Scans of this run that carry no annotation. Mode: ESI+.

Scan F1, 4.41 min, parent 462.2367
# Weak, 0-5%
81.0700 / 95.0856 / 107.0855 / 109.1013 / 119.0854 / 121.1012 / 133.1011 / 135.1168 / 136.1121 / 147.0658 / 147.1167 / 149.0963 / 159.1169 / 188.0682 / 189.1275 / 191.1071 / 203.0550 / 204.0617 / 217.0681 / 266.1742 / 281.1621 / 294.1702 / 310.1605 / 339.1651 / 416.2304 / 427.2848 / 434.2412 / 445.2944
# Medium, 5-25%
146.0577 / 216.0634 / 270.1656 / 309.1564 / 338.1571
# Strong, 25-60%
269.1622 / 337.1520
# Very strong, 60-100%
462.2366

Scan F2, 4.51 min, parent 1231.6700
# Weak, 0-5%
180.1019 / 242.0699 / 343.1342 / 361.1436 / 368.1573 / 372.1601 / 511.2307
# Medium, 5-25%
224.0596 / 331.1322 / 350.1469 / 385.1436 / 456.2169 / 510.2276 / 635.3122
# Strong, 25-60%
367.1542
# Very strong, 60-100%
349.1437

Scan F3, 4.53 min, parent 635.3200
# Weak, 0-5%
181.1048 / 202.0841 / 206.0492 / 218.0579 / 236.0591 / 254.0690 / 332.1407 / 344.1441 / 361.1439 / 372.1603 / 485.3044 / 511.2272
# Medium, 5-25%
164.0474 / 180.1021 / 224.0595 / 242.0696 / 343.1417 / 350.1468 / 368.1572 / 385.1448 / 456.2169 / 510.2279 / 635.3186
# Strong, 25-60%
331.1380 / 367.1543
# Very strong, 60-100%
349.1438

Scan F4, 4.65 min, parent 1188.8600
# Weak, 0-5%
159.1170 / 338.2546 / 409.3145
# Medium, 5-25%
356.2664 / 374.2788 / 391.2842
# Strong, 25-60%
337.2520 / 408.3109
# Very strong, 60-100%
355.2635 / 373.2738

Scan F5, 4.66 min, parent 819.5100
# Weak, 0-5%
81.9900 / 149.8168 / 161.1327 / 180.1018 / 234.0011 / 258.2962 / 297.1804 / 349.9490 / 357.2793 / 381.2781 / 413.2664 / 430.2399 / 470.2552 / 716.0713
# Medium, 5-25%
285.1856 / 448.2462
# Strong, 25-60%
429.2300
# Very strong, 60-100%
447.2419

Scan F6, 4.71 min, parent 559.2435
# Weak, 0-5%
81.0703 / 95.0857 / 168.0384 / 168.1016 / 183.0291 / 312.0869 / 414.2714
# Medium, 5-25%
165.0184 / 166.0865 / 180.1021 / 268.0683 / 269.0804 / 330.0975 / 413.2664 / 435.1636
# Strong, 25-60%
434.1601
# Very strong, 60-100%
267.0651

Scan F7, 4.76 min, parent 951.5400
# Weak, 0-5%
294.1890 / 305.1855 / 561.2574
# Medium, 5-25%
165.0184 / 168.1020 / 180.1019 / 183.0289 / 270.0840
# Strong, 25-60%
293.1855
# Very strong, 60-100%
269.0806

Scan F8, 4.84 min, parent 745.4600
# Weak, 0-5%
356.2655 / 373.2739
# Medium, 5-25%
355.2636 / 357.2046 / 412.2543
# Very strong, 60-100%
411.2508

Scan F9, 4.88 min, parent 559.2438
# Weak, 0-5%
55.0548 / 166.0863 / 270.0759 / 312.0861 / 331.1000 / 416.1489
# Medium, 5-25%
83.0857 / 126.0914 / 330.0970 / 559.2440
# Strong, 25-60%
435.1632
# Very strong, 60-100%
434.1599

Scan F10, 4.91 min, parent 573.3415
# Weak, 0-5%
81.0701 / 184.0736 / 281.0806 / 281.1618 / 283.0968 / 283.1780 / 328.1714
# Medium, 5-25%
146.0577 / 203.0873 / 316.1712 / 573.3414
# Strong, 25-60%
148.0734 / 327.1678
# Very strong, 60-100%
202.0839 / 315.1674

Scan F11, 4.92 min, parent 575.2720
# Weak, 0-5%
148.0734 / 180.0377 / 187.1119 / 198.0477 / 203.0873 / 315.1665 / 316.1708 / 328.1716 / 450.1540
# Medium, 5-25%
168.1019 / 180.1020 / 202.0838 / 284.0995 / 293.1853
# Strong, 25-60%
179.0339 / 197.0444
# Very strong, 60-100%
283.0962

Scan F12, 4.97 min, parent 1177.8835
# Weak, 0-5%
81.0701 / 121.1012 / 135.1168 / 147.1168 / 149.1325 / 161.1325 / 163.1483 / 175.1482 / 181.1223 / 189.1637 / 195.1380 / 203.1795 / 221.1538 / 229.1953 / 243.2105 / 247.1691 / 261.1844 / 275.2003 / 321.2575 / 340.2720
# Medium, 5-25%
215.1796 / 339.2685 / 358.2824 / 375.2894
# Very strong, 60-100%
357.2791

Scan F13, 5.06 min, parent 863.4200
# Weak, 0-5%
55.0548 / 81.0700 / 91.0543 / 109.1010 / 126.0919 / 281.0811 / 428.1465 / 434.1599
# Medium, 5-25%
131.0491 / 180.1018 / 282.0752 / 316.1169 / 324.0877 / 343.1003
# Strong, 25-60%
447.1631 / 572.2476
# Very strong, 60-100%
342.0974 / 446.1601 / 571.2444

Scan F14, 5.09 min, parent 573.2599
# Weak, 0-5%
55.0548 / 131.0494 / 179.0341 / 187.1117 / 284.0917 / 326.1021 / 345.1163 / 430.1654
# Medium, 5-25%
83.0858 / 126.0915 / 344.1133 / 573.2599
# Strong, 25-60%
449.1791
# Very strong, 60-100%
448.1758

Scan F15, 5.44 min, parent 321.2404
# Weak, 0-5%
57.0704 / 67.0548 / 69.0703 / 71.0859 / 79.0545 / 83.0858 / 87.0443 / 89.0600 / 91.0544 / 97.0286 / 97.0649 / 105.0701 / 119.0859 / 133.1010 / 147.1171 / 149.0964 / 151.0966 / 159.1172 / 161.1326 / 166.0953 / 175.1484 / 191.1796 / 285.2210 / 304.2338
# Medium, 5-25%
81.0701 / 93.0700 / 95.0857 / 107.0856 / 109.1013 / 121.1015 / 123.1170 / 135.1169 / 149.1328 / 165.0913 / 303.2309
# Very strong, 60-100%
321.2402

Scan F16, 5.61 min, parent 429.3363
# Medium, 5-25%
57.0705 / 71.0859 / 93.0699 / 105.0699 / 135.0805 / 135.1169 / 143.0857 / 150.0997 / 151.0754 / 159.1171 / 191.1070 / 205.1226 / 257.2266 / 412.3294
# Strong, 25-60%
69.0702 / 81.0701 / 83.0859 / 97.1014 / 107.0857 / 109.1012 / 119.0861 / 120.0810 / 121.1014 / 123.1169 / 133.1014 / 149.1325 / 315.1959 / 317.2479 / 351.3047 / 393.3151 / 411.3243
# Very strong, 60-100%
95.0857 / 149.0963 / 165.0912 / 187.1120 / 429.3406

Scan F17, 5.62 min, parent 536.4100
# Weak, 0-5%
59.0609 / 81.0702 / 95.0856 / 107.0856 / 109.1012 / 121.1011 / 135.1167 / 143.0890 / 257.2260 / 281.2950 / 299.0612
# Medium, 5-25%
99.0264 / 142.0768 / 159.0839 / 282.2787
# Very strong, 60-100%
141.0733

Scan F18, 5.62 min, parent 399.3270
# Medium, 5-25%
98.9842 / 105.0700 / 137.1324 / 145.1011 / 149.0963 / 159.1169 / 163.1482 / 189.1639 / 191.1797 / 203.1792 / 217.1953 / 287.2003 / 299.1617
# Strong, 25-60%
55.0547 / 69.0702 / 71.0859 / 83.0858 / 93.0699 / 97.1011 / 101.0962 / 107.0855 / 119.0857 / 121.1014 / 123.1169 / 133.1011 / 135.1169 / 147.1163 / 149.1326 / 161.1329 / 175.1482 / 199.0727 / 381.3134
# Very strong, 60-100%
57.0704 / 81.0701 / 95.0857 / 109.1013

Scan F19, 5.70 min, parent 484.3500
# Weak, 0-5%
81.0701 / 89.0598 / 109.1013 / 187.1117 / 193.1200 / 319.2599
# Medium, 5-25%
188.0400 / 467.3109
# Very strong, 60-100%
187.0367

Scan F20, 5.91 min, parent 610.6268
# Weak, 0-5%
73.0473 / 83.1173 / 91.0578 / 95.0860 / 122.9327 / 167.0553 / 328.3395 / 428.2193 / 459.2254 / 525.8198
# Medium, 5-25%
239.0958 / 283.2821 / 285.0114 / 311.3135 / 327.3367 / 355.0727 / 566.5703
# Strong, 25-60%
281.2945 / 299.3047 / 309.3253 / 565.5650
# Very strong, 60-100%
282.2784 / 310.3092

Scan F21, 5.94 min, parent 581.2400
# Weak, 0-5%
213.1016 / 227.1180 / 240.0894 / 251.1178 / 298.1272 / 299.3052 / 402.1808 / 463.2142 / 522.2255 / 537.2522 / 537.5334 / 581.2390
# Medium, 5-25%
225.1025 / 226.0735 / 229.0973 / 242.1006 / 254.1004 / 255.1129 / 281.2948 / 282.2790 / 284.1107 / 296.1099 / 297.1232 / 299.1385
# Strong, 25-60%
241.0973 / 253.0972 / 295.1073
# Very strong, 60-100%
283.1075

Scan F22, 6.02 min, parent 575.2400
# Medium, 5-25%
83.0857 / 126.0913 / 146.0438 / 198.9728 / 233.9494 / 273.3117 / 451.1556 / 463.3445 / 575.2383
# Strong, 25-60%
330.0980
# Very strong, 60-100%
450.1561

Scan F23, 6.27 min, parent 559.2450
# Weak, 0-5%
55.0547 / 57.0703 / 57.9788 / 62.0299 / 71.9124 / 83.0857 / 103.0055 / 126.0910 / 129.1104 / 135.9091 / 270.0750 / 352.3876 / 379.9059 / 435.3705 / 458.2706
# Medium, 5-25%
330.0965 / 559.2435
# Strong, 25-60%
435.1644
# Very strong, 60-100%
434.1602

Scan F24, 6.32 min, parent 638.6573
# Medium, 5-25%
63.0684 / 257.8281 / 299.9764 / 311.3120 / 451.8016
# Strong, 25-60%
309.3258 / 327.3365
# Very strong, 60-100%
310.3089

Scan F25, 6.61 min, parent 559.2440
# Weak, 0-5%
54.9380 / 55.0550 / 74.0605 / 75.8836 / 83.0858 / 89.0597 / 90.8808 / 126.0918 / 154.9657 / 172.8110 / 307.0006 / 312.0895
# Medium, 5-25%
59.0497 / 330.0963 / 435.1652 / 559.2418
# Very strong, 60-100%
434.1600

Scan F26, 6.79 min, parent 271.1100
# Medium, 5-25%
64.9780 / 84.0678 / 90.9768 / 99.9944 / 101.8680 / 106.0237 / 113.0586 / 119.0902 / 124.0877 / 148.0872 / 184.8898 / 201.0930 / 213.7610 / 224.9511 / 225.1099 / 230.0899 / 231.0847
# Strong, 25-60%
135.0030 / 231.1249
# Very strong, 60-100%
162.9979 / 230.1403

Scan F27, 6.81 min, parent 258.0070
# Weak, 0-5%
107.0604 / 120.9872 / 148.0089 / 148.9815 / 213.0995
# Medium, 5-25%
90.9765 / 105.0035 / 147.0142 / 190.0201
# Very strong, 60-100%
87.9772 / 104.0084

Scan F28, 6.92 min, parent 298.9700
# Weak, 0-5%
164.0014 / 190.0202 / 283.1745
# Medium, 5-25%
87.9769 / 89.0598 / 104.0083 / 184.8892 / 230.9856
# Strong, 25-60%
90.9767
# Very strong, 60-100%
162.9979

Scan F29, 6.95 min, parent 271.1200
# Weak, 0-5%
53.9952 / 67.9440 / 189.1130 / 207.9378
# Medium, 5-25%
64.9778 / 90.9768 / 124.0867 / 133.9824 / 146.0691 / 148.0872 / 149.0709 / 184.8894 / 225.1101 / 230.0898 / 231.0857 / 254.1402
# Strong, 25-60%
231.1234
# Very strong, 60-100%
135.0029 / 162.9976 / 230.1402

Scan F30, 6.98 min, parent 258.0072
# Weak, 0-5%
80.9479 / 120.9873 / 122.9827 / 148.0092 / 155.9643 / 176.0813
# Medium, 5-25%
90.9767 / 105.0036 / 147.0141
# Strong, 25-60%
190.0200
# Very strong, 60-100%
87.9771 / 104.0083

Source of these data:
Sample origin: Rattus norvegicus
MS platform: Q Exactive
Material: feces
Project: ONR RatStudy
